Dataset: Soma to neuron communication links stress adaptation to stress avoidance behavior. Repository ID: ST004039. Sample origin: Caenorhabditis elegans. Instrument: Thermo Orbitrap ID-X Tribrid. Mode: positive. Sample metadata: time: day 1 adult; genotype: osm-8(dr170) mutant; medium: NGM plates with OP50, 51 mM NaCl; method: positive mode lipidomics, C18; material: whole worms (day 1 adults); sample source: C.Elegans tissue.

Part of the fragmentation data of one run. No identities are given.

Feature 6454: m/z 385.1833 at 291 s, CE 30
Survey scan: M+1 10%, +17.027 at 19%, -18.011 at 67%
59.060 592
69.027 289
97.065 615
109.064 374
123.042 999
184.076 373
253.106 347

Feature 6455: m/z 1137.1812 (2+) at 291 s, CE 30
166.159 342
202.108 257
216.123 999
285.182 408
298.202 485
367.258 157
485.287 169
499.300 197
581.379 134
674.923 150
930.077 147
1030.627 215
1137.186 676
1138.685 156

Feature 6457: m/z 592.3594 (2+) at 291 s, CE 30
123.117 223
166.160 181
202.109 162
216.123 569
284.185 127
366.761 168
367.259 131
467.311 146
485.289 130
574.372 999
574.875 464
592.364 164
982.576 438
983.581 160

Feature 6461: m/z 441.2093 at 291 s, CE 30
59.060 999
123.041 715
158.488 457

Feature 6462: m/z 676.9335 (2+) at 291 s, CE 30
166.159 240
184.170 180
202.107 87
284.187 81
367.258 111
467.316 80
476.316 137
508.354 103
658.946 999
659.446 734
659.947 268
850.544 76
1151.734 215
1152.745 103

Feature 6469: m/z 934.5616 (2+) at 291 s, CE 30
166.158 529
184.074 305
216.124 226
298.202 999
306.174 106
306.581 100
389.916 104
449.404 128
581.380 385
727.452 199
864.558 155
868.541 312
934.569 589
1571.896 135

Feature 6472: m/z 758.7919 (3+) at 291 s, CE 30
184.073 999
202.107 163
216.123 594
285.182 122
298.201 164
533.333 177
605.353 97
617.477 111
620.376 105
687.081 175
687.420 148
758.791 706
988.598 95
990.087 94

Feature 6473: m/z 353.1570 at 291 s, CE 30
69.937 191
123.080 356
158.910 219
209.079 375
265.141 359
353.153 999

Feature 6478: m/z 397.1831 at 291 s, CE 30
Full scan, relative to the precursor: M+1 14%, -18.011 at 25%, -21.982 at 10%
143.076 519
145.058 492
176.985 759
184.073 819
209.079 999
223.100 524
224.891 514

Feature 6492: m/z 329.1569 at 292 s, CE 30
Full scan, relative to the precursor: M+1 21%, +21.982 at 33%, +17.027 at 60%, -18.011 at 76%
59.060 593
123.041 436
151.119 399
183.063 601
329.160 999

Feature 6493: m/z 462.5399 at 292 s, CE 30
59.060 999
88.112 882
95.085 480
97.065 397
99.044 509
102.128 483
123.116 603
202.106 414

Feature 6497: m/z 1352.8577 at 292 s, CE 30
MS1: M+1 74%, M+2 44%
166.159 221
184.170 165
367.262 80
1316.887 134
1317.880 999
1318.243 97
1318.893 105

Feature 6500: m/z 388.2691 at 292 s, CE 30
59.060 407
73.781 276
88.112 999
196.392 372
328.821 363

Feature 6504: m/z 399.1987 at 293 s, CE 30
57.057 401
59.060 999
86.030 408
123.042 440
181.085 468
183.062 414
267.119 527
399.195 490

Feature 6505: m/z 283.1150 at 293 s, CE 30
97.065 479
111.044 499
283.115 999

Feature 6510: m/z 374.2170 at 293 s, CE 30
59.060 627
88.112 999
109.064 354
111.045 385
127.077 412
146.121 348
169.087 352
212.872 366
274.862 327

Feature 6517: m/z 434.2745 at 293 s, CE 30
59.060 999
74.096 657
88.112 693
123.081 365
135.074 332
149.024 411
208.133 347

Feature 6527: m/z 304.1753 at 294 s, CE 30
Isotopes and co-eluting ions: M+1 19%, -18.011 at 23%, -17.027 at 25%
57.706 999
207.711 809

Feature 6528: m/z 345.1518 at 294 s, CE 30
56.253 416
59.060 999
91.835 384
121.761 368
135.318 366
137.058 415
259.782 365

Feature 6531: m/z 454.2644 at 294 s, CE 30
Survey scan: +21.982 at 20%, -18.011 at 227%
59.060 999
88.112 951
133.875 910
338.769 814

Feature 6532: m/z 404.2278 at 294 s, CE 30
59.060 346
65.516 290
88.112 999
95.330 245
103.819 255
107.722 227
148.491 311

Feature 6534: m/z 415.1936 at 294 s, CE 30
59.060 585
119.085 999
123.042 247
210.221 168

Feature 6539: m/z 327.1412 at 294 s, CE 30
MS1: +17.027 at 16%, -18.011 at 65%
88.112 731
123.081 999
202.034 594
297.046 616

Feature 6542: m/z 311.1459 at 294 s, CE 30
58.990 528
97.920 542
237.109 615
311.148 999

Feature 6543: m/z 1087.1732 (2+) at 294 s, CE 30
166.159 239
202.108 160
216.123 999
284.187 132
298.203 274
485.285 148
499.304 186
596.389 135
1087.186 856
1088.679 229
1309.801 131
1876.159 155
1877.150 191
1878.212 147

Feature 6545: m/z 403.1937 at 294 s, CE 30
50.017 314
59.060 999
62.027 311
88.112 308
102.128 329
108.863 275
123.042 370
137.057 339
223.066 356
309.226 327

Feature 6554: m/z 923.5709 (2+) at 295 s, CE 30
166.159 310
184.073 207
202.107 262
216.123 497
285.181 360
298.201 352
485.291 226
675.422 213
716.470 262
882.552 215
923.573 999

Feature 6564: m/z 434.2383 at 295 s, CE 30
52.946 278
59.060 397
88.112 999
97.064 301
240.013 277
264.894 303
274.034 295

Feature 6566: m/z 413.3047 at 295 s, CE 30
59.060 142
171.005 212
189.016 234
301.141 999
410.014 55

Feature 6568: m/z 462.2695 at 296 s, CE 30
59.060 459
88.112 999
102.128 366
112.890 362
137.957 361
166.796 369
290.154 387
330.651 330

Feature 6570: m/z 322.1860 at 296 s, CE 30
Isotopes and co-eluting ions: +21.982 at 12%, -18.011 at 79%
56.339 859
61.041 946
61.852 978
95.885 999
143.348 869
200.442 956

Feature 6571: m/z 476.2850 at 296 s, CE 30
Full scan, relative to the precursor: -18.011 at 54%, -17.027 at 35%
59.060 983
63.435 576
88.112 999
137.380 580
193.797 514

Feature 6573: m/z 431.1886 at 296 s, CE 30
59.060 999
88.112 456
154.819 428
213.941 544

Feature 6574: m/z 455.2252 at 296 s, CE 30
59.060 999
381.192 599
455.218 610

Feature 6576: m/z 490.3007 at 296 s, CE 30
59.060 309
65.975 300
88.112 999
100.112 362
101.855 289
147.827 255
248.865 253
299.907 260

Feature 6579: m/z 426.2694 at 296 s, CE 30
50.342 619
52.771 559
83.343 533
88.112 999
102.128 653
119.269 570
156.129 714

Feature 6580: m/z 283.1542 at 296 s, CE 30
104.992 999
121.908 482
283.152 814

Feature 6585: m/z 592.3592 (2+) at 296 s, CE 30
123.117 604
131.731 185
182.009 202
250.396 215
284.186 192
285.186 257
298.205 215
574.372 999
574.874 455
767.745 232
768.474 276
982.589 619
983.589 285
1046.090 209

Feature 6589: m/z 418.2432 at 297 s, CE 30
59.060 580
62.901 556
74.097 717
88.112 999
97.064 562
99.044 677
123.079 512
133.076 787
144.183 571
281.300 484

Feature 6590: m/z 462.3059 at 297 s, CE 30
59.060 345
69.986 391
73.906 416
88.112 999
97.065 506
102.127 496
225.081 377

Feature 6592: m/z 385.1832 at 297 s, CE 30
88.112 596
97.065 557
109.065 797
159.200 440
184.074 999
338.101 412

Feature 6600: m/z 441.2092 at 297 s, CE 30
59.060 890
69.736 775
90.471 710
123.425 915
275.495 999

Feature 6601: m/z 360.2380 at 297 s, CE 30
88.112 999
105.043 387
125.059 430
299.365 418

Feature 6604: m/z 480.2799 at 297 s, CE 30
88.112 999
89.115 325
95.085 339
237.063 226
308.330 284

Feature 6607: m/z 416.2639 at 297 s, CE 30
59.060 515
62.905 293
88.112 999
263.126 358
284.694 328
413.053 355

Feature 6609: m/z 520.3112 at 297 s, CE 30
85.881 445
88.112 898
97.065 644
120.057 999
485.315 996

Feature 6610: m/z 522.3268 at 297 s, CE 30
84.985 389
88.112 685
102.055 425
102.128 569
120.057 999
195.824 338
198.947 328
428.254 400
485.312 536
486.319 478
487.314 481

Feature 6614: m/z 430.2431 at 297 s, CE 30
59.061 260
88.112 999
123.116 275
145.939 242

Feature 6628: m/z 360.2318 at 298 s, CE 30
52.927 21
57.033 20
67.070 23
88.112 55
99.044 26
101.059 20
314.147 19
360.232 999

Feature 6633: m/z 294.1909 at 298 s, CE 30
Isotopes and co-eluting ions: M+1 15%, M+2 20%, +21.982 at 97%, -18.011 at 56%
146.331 999
187.295 969

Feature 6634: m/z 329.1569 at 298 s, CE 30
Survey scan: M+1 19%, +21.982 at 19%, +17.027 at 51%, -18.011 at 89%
52.609 692
58.708 794
60.143 778
100.290 608
123.041 999
139.251 618
256.739 614
329.157 958

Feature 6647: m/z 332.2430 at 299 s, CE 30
50.005 605
88.112 999
159.787 661
287.398 597

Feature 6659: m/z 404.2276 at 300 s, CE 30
72.989 290
88.112 999
113.059 264
130.869 238
335.165 232
365.351 288

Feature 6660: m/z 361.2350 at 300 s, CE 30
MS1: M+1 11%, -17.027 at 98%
59.060 74
67.041 56
234.154 66
345.898 53
361.235 999

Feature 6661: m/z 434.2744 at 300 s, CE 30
56.057 379
74.096 617
88.112 999
97.065 423
149.023 604

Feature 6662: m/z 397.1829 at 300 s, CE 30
56.914 874
109.101 879
184.074 999
318.266 850
388.920 734

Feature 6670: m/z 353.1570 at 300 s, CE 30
65.720 540
73.745 597
75.762 746
98.494 659
120.720 602
140.600 563
193.738 540
202.125 549
304.509 579
341.802 581
353.157 999

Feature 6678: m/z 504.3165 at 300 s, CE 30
59.060 484
88.112 999
112.891 333
173.792 262
448.502 330

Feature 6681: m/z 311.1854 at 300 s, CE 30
173.147 938
196.741 992
219.804 999

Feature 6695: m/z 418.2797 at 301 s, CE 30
74.096 925
88.112 999
99.044 443
102.127 581
109.100 514
152.002 424

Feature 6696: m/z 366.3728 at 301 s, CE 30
52.161 94
60.874 114
61.767 104
98.474 109
284.295 999
366.375 756

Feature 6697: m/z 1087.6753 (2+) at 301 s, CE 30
166.159 191
202.107 154
216.122 490
260.149 137
284.185 113
285.181 196
298.202 268
499.302 116
533.333 104
782.485 112
839.023 115
1087.676 999
1876.118 97
1877.139 97

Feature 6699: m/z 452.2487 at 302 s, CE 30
88.112 990
133.086 999
345.688 597
414.961 663

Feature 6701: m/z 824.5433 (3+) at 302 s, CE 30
184.052 45
184.073 999
202.108 57
375.770 35
485.290 33
824.536 166
1143.740 37
1144.225 59
1422.269 34
2433.337 31

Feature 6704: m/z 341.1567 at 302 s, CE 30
61.021 586
68.570 698
75.729 596
266.980 637
341.154 999

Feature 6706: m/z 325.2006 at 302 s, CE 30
115.866 833
121.101 999
123.082 916

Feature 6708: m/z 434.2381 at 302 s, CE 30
74.096 851
88.112 999
149.024 742
317.021 539

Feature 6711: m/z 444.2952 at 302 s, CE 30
88.112 999
102.127 450
153.916 458
263.724 555

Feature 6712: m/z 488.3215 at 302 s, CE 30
52.147 351
59.060 452
74.483 333
88.112 999
123.082 352

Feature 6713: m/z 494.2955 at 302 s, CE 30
102.091 813
102.128 999
123.117 781
155.032 584

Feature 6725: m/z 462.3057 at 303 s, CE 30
59.060 536
88.112 999
102.127 439
123.081 292
141.885 337
168.881 331

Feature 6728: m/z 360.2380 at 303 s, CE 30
88.111 999
139.860 471
295.197 580

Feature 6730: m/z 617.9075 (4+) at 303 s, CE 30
202.108 379
284.185 151
334.727 188
335.231 221
476.313 156
506.999 163
585.375 252
617.911 999
717.960 158
762.157 226
762.813 174
859.556 168
860.058 158
868.542 166

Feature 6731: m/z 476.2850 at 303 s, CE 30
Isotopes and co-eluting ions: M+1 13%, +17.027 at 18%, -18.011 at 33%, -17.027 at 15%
59.060 899
88.112 999
152.634 415
444.629 450

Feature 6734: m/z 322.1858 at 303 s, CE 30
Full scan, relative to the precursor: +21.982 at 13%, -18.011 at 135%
93.601 999
103.901 811
219.017 791
315.172 776

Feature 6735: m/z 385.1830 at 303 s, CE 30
109.065 999
123.042 774
137.058 699

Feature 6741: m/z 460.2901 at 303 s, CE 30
88.112 696
99.044 405
102.127 392
119.086 999
135.080 433
142.086 353
155.183 304
388.745 354
450.498 332

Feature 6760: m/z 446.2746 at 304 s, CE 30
59.060 436
88.112 999
97.065 476
102.129 357
209.771 320
219.820 273
396.348 319

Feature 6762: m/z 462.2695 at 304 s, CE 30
88.112 999
99.045 370
102.128 487
282.846 319

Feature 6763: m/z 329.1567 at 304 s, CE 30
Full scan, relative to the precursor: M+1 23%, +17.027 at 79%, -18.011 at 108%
88.898 597
113.059 630
169.087 605
255.122 999

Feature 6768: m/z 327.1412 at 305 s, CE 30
52.172 972
59.061 862
76.206 903
107.121 939
158.568 999

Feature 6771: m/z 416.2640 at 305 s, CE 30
50.970 268
88.112 999
102.128 585
119.085 310

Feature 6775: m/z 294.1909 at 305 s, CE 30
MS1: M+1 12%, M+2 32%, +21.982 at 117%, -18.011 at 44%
50.424 864
51.393 773
51.442 841
53.125 914
63.254 770
73.630 884
75.512 999
79.518 874
105.567 880

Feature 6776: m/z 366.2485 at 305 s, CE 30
66.570 744
77.551 784
91.399 710
116.582 912
274.812 813
284.298 999
302.668 739

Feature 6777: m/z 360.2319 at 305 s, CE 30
76.009 442
84.726 386
88.112 999
147.322 423
228.467 461
318.415 439
360.234 683

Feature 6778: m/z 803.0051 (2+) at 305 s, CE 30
184.073 999
185.077 120
350.505 35
413.266 297
619.444 55
803.011 72

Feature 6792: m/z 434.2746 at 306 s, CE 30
62.044 305
74.096 509
88.112 999
96.017 329
97.939 297

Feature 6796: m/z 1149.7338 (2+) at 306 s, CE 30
166.159 231
202.107 215
216.122 570
285.181 267
298.200 177
385.269 211
467.344 107
485.286 122
499.301 192
800.529 154
942.625 141
1043.171 237
1149.737 999
1151.239 171

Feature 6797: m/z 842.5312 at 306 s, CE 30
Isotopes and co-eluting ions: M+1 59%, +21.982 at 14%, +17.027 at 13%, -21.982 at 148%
184.073 999
659.463 45

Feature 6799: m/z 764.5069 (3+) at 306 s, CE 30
166.158 110
184.073 507
202.107 237
216.123 408
284.186 134
485.285 132
695.448 130
696.123 130
766.827 627
767.161 999
767.493 633
767.827 397
768.469 111
1001.644 135

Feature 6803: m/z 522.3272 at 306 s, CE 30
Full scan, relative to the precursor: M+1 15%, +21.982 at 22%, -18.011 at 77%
59.060 651
88.112 999
97.065 431
101.059 573
184.076 539
274.322 473
299.938 441
